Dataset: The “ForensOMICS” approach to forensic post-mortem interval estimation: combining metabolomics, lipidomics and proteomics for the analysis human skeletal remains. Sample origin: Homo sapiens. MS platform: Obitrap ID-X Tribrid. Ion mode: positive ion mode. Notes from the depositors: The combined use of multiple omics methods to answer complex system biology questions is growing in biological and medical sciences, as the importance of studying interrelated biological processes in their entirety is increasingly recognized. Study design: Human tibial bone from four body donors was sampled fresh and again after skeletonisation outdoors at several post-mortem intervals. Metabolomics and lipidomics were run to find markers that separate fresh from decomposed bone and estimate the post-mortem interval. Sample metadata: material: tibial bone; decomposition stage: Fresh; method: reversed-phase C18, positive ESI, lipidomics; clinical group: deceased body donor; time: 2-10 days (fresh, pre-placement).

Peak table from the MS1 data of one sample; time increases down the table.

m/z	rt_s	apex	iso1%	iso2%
925.790	470	5.9e5	-	-
734.595	470	5.7e5	-	-
978.830	470	5.4e5	-	-
780.637	470	3.1e6	48	-
767.654	470	5.6e5	-	-
1000.829	470	5.4e5	-	-
834.647	472	1.9e6	55	-
564.537	472	1.7e6	44	-
1052.871	472	1.2e6	65	-
546.526	472	9.3e5	-	-
800.654	472	7.8e5	-	-
940.721	472	6.8e5	-	-
744.591	472	1.8e6	41	-
1025.844	472	1.7e6	-	-
808.670	472	1.6e6	-	-
774.603	472	1.2e6	44	-
825.700	472	1.2e6	-	-
899.697	472	9.7e5	58	-
836.700	472	6.8e5	73	-
723.598	472	5.6e5	-	-
786.640	472	5.4e5	-	-
745.624	473	2.5e6	50	-
1029.794	473	6.9e5	-	-
710.595	474	1.0e6	48	-
637.972	475	3.5e6	-	-
659.985	475	3.3e6	45	-
791.561	475	2.6e6	-	-
784.632	475	2.6e6	68	-
623.454	475	2.4e6	-	-
777.546	475	1.5e6	-	-
857.601	475	1.3e6	-	-
731.493	475	1.2e6	49	-
774.544	475	1.0e6	-	-
836.590	475	9.8e5	-	-
879.614	475	8.7e5	-	-
750.524	475	8.5e5	-	-
1008.740	475	8.0e5	89	-
1036.875	475	5.9e5	-	-
756.035	475	1.2e6	-	-
723.532	475	1.1e6	-	-
690.497	475	1.0e6	-	-
759.524	475	5.8e5	-	-
749.040	475	5.5e5	-	-
685.437	476	3.8e6	44	-
982.834	476	7.9e5	-	-
752.560	476	6.1e5	-	-
607.431	476	5.3e5	-	-
608.394	476	5.6e5	-	-
737.548	477	2.8e6	27	-
722.528	477	1.5e6	-	-
452.396	477	1.2e6	-	-
814.579	477	8.9e5	-	-
727.028	477	7.8e5	-	-
843.585	477	7.6e5	-	-
535.903	477	6.3e5	-	-
874.677	477	6.1e5	-	-
624.458	477	5.8e5	-	-
778.621	477	3.4e6	-	-
773.540	477	2.6e6	-	-
706.498	477	1.6e6	-	-
707.496	477	1.5e6	-	-
800.061	477	1.2e6	-	-
751.556	477	1.1e6	-	-
797.656	477	1.1e6	-	-
721.509	477	9.9e5	-	-
1125.829	477	7.0e5	-	-
672.544	477	6.1e5	-	-
800.624	477	6.1e5	-	-
778.551	477	6.0e5	-	-
687.442	477	5.5e5	-	-
866.099	477	5.2e5	-	-
848.662	478	1.9e6	-	-
736.610	479	3.1e6	50	-
684.542	479	8.8e5	66	-
781.669	480	1.4e6	60	-
849.665	480	1.2e6	-	-
779.624	481	1.5e6	-	-
983.704	481	5.8e5	-	-
762.626	481	3.3e6	59	-
841.694	481	9.3e5	-	-
978.827	481	7.2e5	-	-
925.712	482	3.0e6	59	-
710.558	482	1.9e6	35	-
807.684	482	1.9e6	49	-
733.520	482	1.8e6	-	-
704.513	482	1.6e6	-	-
901.627	482	9.6e5	-	-
866.671	482	8.0e5	-	-
1053.873	482	5.3e5	-	-
772.621	482	1.9e6	54	-
868.685	482	8.3e5	-	-
826.677	483	3.1e6	57	-
828.658	483	2.1e6	79	25
422.386	483	5.9e5	-	-
852.693	484	1.4e6	76	-
537.537	484	9.1e5	45	-
684.579	484	7.1e5	-	-
734.523	484	6.8e5	-	-
782.650	484	6.0e5	-	-
1008.844	484	1.5e6	-	-
857.601	484	1.5e6	-	-
842.672	484	1.4e6	51	-
1010.857	484	8.5e5	-	-
1022.827	484	7.3e5	-	-
466.412	484	6.7e5	-	-
548.395	484	6.4e5	-	-
800.563	484	6.1e5	-	-
983.835	484	5.6e5	-	-
797.632	484	5.6e5	-	-
1013.794	484	5.5e5	-	-
804.637	485	2.4e6	55	-
1036.875	485	7.6e5	-	-
1052.870	485	6.0e5	-	-
716.518	485	5.7e5	-	-
615.489	485	1.5e6	-	-
1007.833	485	1.3e6	-	-
980.820	485	1.0e6	-	-
646.471	485	7.8e5	-	-
783.618	485	7.2e5	-	-
1184.849	485	6.0e5	-	-
817.646	485	5.3e5	-	-
733.553	485	5.3e5	-	-
768.599	486	7.5e5	65	-
869.689	486	5.6e5	-	-
712.573	486	1.1e6	49	-
656.584	486	7.1e5	-	-
1037.880	486	5.3e5	-	-
792.637	487	3.0e6	-	-
951.728	488	3.3e6	-	-
923.696	488	1.7e6	64	-
800.626	488	1.6e6	64	24
1009.848	488	1.1e6	-	-
833.701	488	9.3e5	-	-
996.813	488	7.1e5	-	-
981.823	488	5.8e5	-	-
738.590	488	1.3e6	55	-
578.080	488	6.1e5	-	-
533.720	488	5.3e5	-	-
788.643	489	1.4e6	71	-
594.447	489	5.6e5	-	-
736.574	490	1.1e6	50	-
901.713	490	1.0e6	-	-
1000.745	490	6.7e5	-	-
700.573	490	6.3e5	-	-
949.714	491	2.1e6	-	-
826.641	491	1.9e6	54	-
943.798	491	6.5e5	-	-
1184.848	491	5.3e5	-	-
909.721	491	2.5e6	-	-
552.536	491	2.0e6	37	-
534.526	491	1.4e6	38	-
742.620	491	1.2e6	43	-
832.669	491	1.1e6	37	-
714.590	491	8.5e5	-	-
1034.861	491	7.3e5	-	-
914.758	492	3.2e6	25	-
710.595	492	2.7e6	42	-
1006.830	492	1.5e6	-	-
1001.751	492	6.7e5	-	-
1012.779	492	6.3e5	-	-
915.711	492	6.2e5	-	-
940.725	492	5.3e5	-	-
796.666	492	3.0e6	45	15
726.589	493	2.9e6	49	-
769.640	493	2.4e6	-	-
712.608	494	7.2e5	-	-
698.595	494	7.4e5	-	-
756.600	494	5.4e5	72	-
557.916	495	6.7e5	-	-
822.682	496	3.5e6	49	-
851.715	496	3.3e6	48	-
856.687	496	2.4e6	57	37
907.704	496	1.1e6	-	-
1018.757	496	1.0e6	-	-
1081.804	496	8.3e5	-	-
974.731	496	7.5e5	-	-
940.727	496	6.6e5	-	-
491.376	496	6.3e5	-	-
716.553	496	6.1e5	-	-
782.617	497	3.6e6	51	-
736.611	497	3.3e6	54	-
958.805	497	2.8e6	66	-
854.673	497	2.6e6	57	-
950.723	497	1.4e6	-	-
724.611	497	1.3e6	50	-
828.718	497	1.2e6	-	-
840.657	497	1.1e6	59	-
932.719	497	1.0e6	-	-
1003.765	497	9.3e5	-	-
926.797	497	9.0e5	-	-
1052.767	497	8.8e5	-	-
999.793	497	8.0e5	-	-
849.664	497	7.4e5	-	-
830.657	497	6.0e5	-	-
909.799	497	5.8e5	-	-
535.904	497	5.8e5	-	-
781.627	498	8.8e5	-	-
814.638	498	6.2e5	-	-
716.517	498	5.5e5	-	-
873.686	498	5.5e5	-	-
768.600	498	6.0e5	-	-
1080.800	499	1.3e6	-	-
1125.830	499	7.6e5	-	-
847.686	499	1.9e6	-	-
827.715	499	1.7e6	-	-
714.590	499	1.6e6	47	-
796.631	499	1.4e6	-	-
700.610	499	8.7e5	40	-
844.087	499	8.5e5	-	-
872.700	499	6.6e5	-	-
808.632	500	2.5e6	54	-
984.745	500	1.0e6	-	-
833.655	500	9.3e5	-	-
1032.809	500	6.3e5	-	-
803.665	500	9.1e5	-	-
874.678	500	7.0e5	-	-
901.627	500	6.8e5	-	-
866.670	500	5.8e5	-	-
868.684	502	1.0e6	-	-
858.604	502	8.3e5	-	-
882.742	502	7.6e5	66	-
1019.760	502	7.2e5	-	-
572.434	502	6.8e5	-	-
959.697	502	6.0e5	-	-
778.551	502	5.8e5	-	-
1001.750	502	5.8e5	-	-
712.610	502	2.0e6	47	-
901.731	502	9.9e5	-	-
829.618	502	5.3e5	-	-
754.655	503	1.0e6	-	-
778.621	503	2.6e6	-	-
848.698	503	2.6e6	-	-
956.784	503	2.0e6	-	-
684.205	503	1.7e6	48	36
549.490	503	1.1e6	45	-
958.735	503	1.1e6	-	-
734.524	503	8.3e5	-	-
1140.822	503	6.3e5	-	-
800.563	503	6.2e5	-	-
482.371	503	5.5e5	-	-
369.353	504	1.6e6	35	-
983.796	504	1.2e6	-	-
682.563	504	7.8e5	-	-
1010.753	504	7.6e5	73	-
563.405	504	5.4e5	-	-
994.757	504	3.0e6	64	-
762.626	504	2.4e6	56	-
708.579	504	1.5e6	38	-
933.721	504	8.5e5	-	-
784.663	504	6.0e5	-	-
660.558	505	1.4e6	28	-
810.680	505	6.9e5	-	-
1038.780	505	6.5e5	-	-
985.716	505	6.4e5	-	-
999.791	505	5.8e5	-	-
909.761	505	5.5e5	-	-
535.904	505	5.3e5	-	-
717.608	505	6.7e5	-	-
856.687	506	1.9e6	-	-
716.607	506	8.4e5	-	-
959.733	506	7.6e5	-	-
835.686	506	6.5e5	-	-
584.526	507	1.7e6	39	-
844.668	507	1.5e6	-	-
734.596	507	1.5e6	67	-
594.447	507	6.5e5	-	-
882.703	508	2.5e6	79	-
788.644	508	2.4e6	-	-
700.611	508	1.7e6	57	-
845.671	508	1.4e6	-	-
711.598	508	8.5e5	-	-
761.615	508	7.4e5	-	-
793.671	508	6.0e5	-	-
557.916	508	5.5e5	-	-
738.626	508	3.1e6	44	-
797.634	508	7.2e5	-	-
783.686	509	6.9e5	-	-
861.668	509	5.4e5	-	-
760.613	509	1.1e6	-	-
1026.854	509	8.8e5	61	-
733.557	509	6.9e5	-	-
848.662	510	1.4e6	-	-
998.826	510	9.0e5	-	-
789.646	510	8.7e5	-	-
388.256	510	6.8e5	-	-
800.563	510	5.4e5	-	-
614.450	511	5.7e5	-	-
716.621	512	3.5e6	41	-
575.505	512	2.5e6	39	-
900.731	512	2.4e6	-	-
814.670	512	2.1e6	32	34
1036.772	512	1.7e6	-	-
887.736	512	1.5e6	-	-
876.693	512	1.4e6	44	-
1024.840	512	1.4e6	-	-
836.090	512	1.3e6	-	-
540.449	512	1.3e6	-	-
439.384	512	1.2e6	-	-
496.386	512	1.1e6	-	-
757.599	512	9.1e5	-	-
672.492	512	8.7e5	-	-
950.730	512	7.8e5	-	-
666.642	512	7.7e5	-	-
744.586	512	7.0e5	67	-
880.617	512	6.6e5	-	-
727.027	512	6.4e5	-	-
1009.741	512	6.0e5	-	-
689.526	512	5.8e5	-	-
425.368	512	5.7e5	-	-
705.015	512	5.7e5	-	-
684.564	512	5.5e5	-	-
759.576	512	2.2e6	55	-
843.586	512	8.4e5	79	-
778.549	512	6.5e5	-	-
716.518	512	6.1e5	-	-
572.434	512	5.5e5	-	-
862.678	513	3.5e6	61	-
835.716	513	3.3e6	51	-
785.592	513	2.2e6	-	-
901.728	513	1.4e6	-	-
926.748	513	1.3e6	-	-
874.678	513	1.3e6	-	-
800.660	513	1.1e6	-	-
843.708	513	1.1e6	50	-
959.725	513	1.0e6	-	-
550.557	513	9.4e5	-	-
1038.781	513	9.2e5	-	-
690.497	513	8.9e5	-	-
1125.830	513	8.4e5	-	-
1025.844	513	8.2e5	-	-
953.789	513	6.5e5	-	-
1046.787	513	5.9e5	-	-
1053.771	513	5.5e5	-	-
532.386	513	5.5e5	-	-
761.655	514	1.3e6	43	-
756.537	514	8.2e5	-	-
696.653	514	6.6e5	-	-
1001.747	514	5.4e5	-	-
601.521	515	2.9e6	45	-
686.559	515	6.2e5	-	-
786.594	516	9.8e5	-	-
886.730	516	1.5e6	-	-
810.677	516	1.4e6	-	-
619.531	516	1.1e6	38	-
641.513	516	8.3e5	-	-
872.745	516	7.0e5	-	-
744.652	516	6.2e5	-	-
795.687	516	6.2e5	-	-
831.696	517	1.2e6	72	-
749.614	517	1.0e6	-	-
776.641	517	3.2e6	-	-
774.627	517	2.6e6	-	-
841.695	517	1.7e6	-	-
664.589	517	1.5e6	40	-
821.704	517	7.4e5	-	-
926.720	518	1.6e6	-	-
867.711	519	2.7e6	-	-
981.781	519	2.4e6	-	-
713.577	519	1.6e6	-	-
843.634	519	7.5e5	63	-
783.685	519	5.9e5	-	-
1002.833	519	5.7e5	-	-
835.686	520	2.2e6	-	-
928.728	520	1.5e6	-	-
854.672	520	1.1e6	-	-
592.568	520	9.0e5	-	-
1134.790	520	7.5e5	-	-
779.660	521	1.9e6	-	-
811.607	521	1.0e6	-	-
822.574	521	5.6e5	-	-
748.621	522	1.9e6	-	-
781.672	522	1.8e6	-	-
901.716	522	1.5e6	-	-
786.627	522	1.0e6	-	-
868.722	522	2.6e6	-	-
724.611	522	2.3e6	41	-
951.728	522	2.1e6	-	-
1004.776	522	1.8e6	-	-
976.747	522	1.6e6	-	-
1020.772	522	1.5e6	71	-
775.631	522	1.4e6	-	-
700.573	522	1.3e6	51	-
1008.846	522	1.2e6	78	-
799.559	522	1.0e6	-	-
1108.775	522	9.3e5	53	-
901.627	522	7.6e5	-	-
842.698	522	6.2e5	-	-
791.596	522	6.1e5	-	-
924.142	522	5.6e5	-	-
858.688	522	5.5e5	-	-
712.574	523	3.7e6	-	-
869.726	523	3.5e6	-	-
899.699	523	1.6e6	-	-
1038.782	523	6.1e5	-	-
873.687	523	5.5e5	-	-
861.706	523	5.4e5	-	-
1048.802	523	7.5e5	-	-
1008.743	523	6.3e5	88	-
983.837	523	5.5e5	-	-
877.694	524	5.3e5	-	-
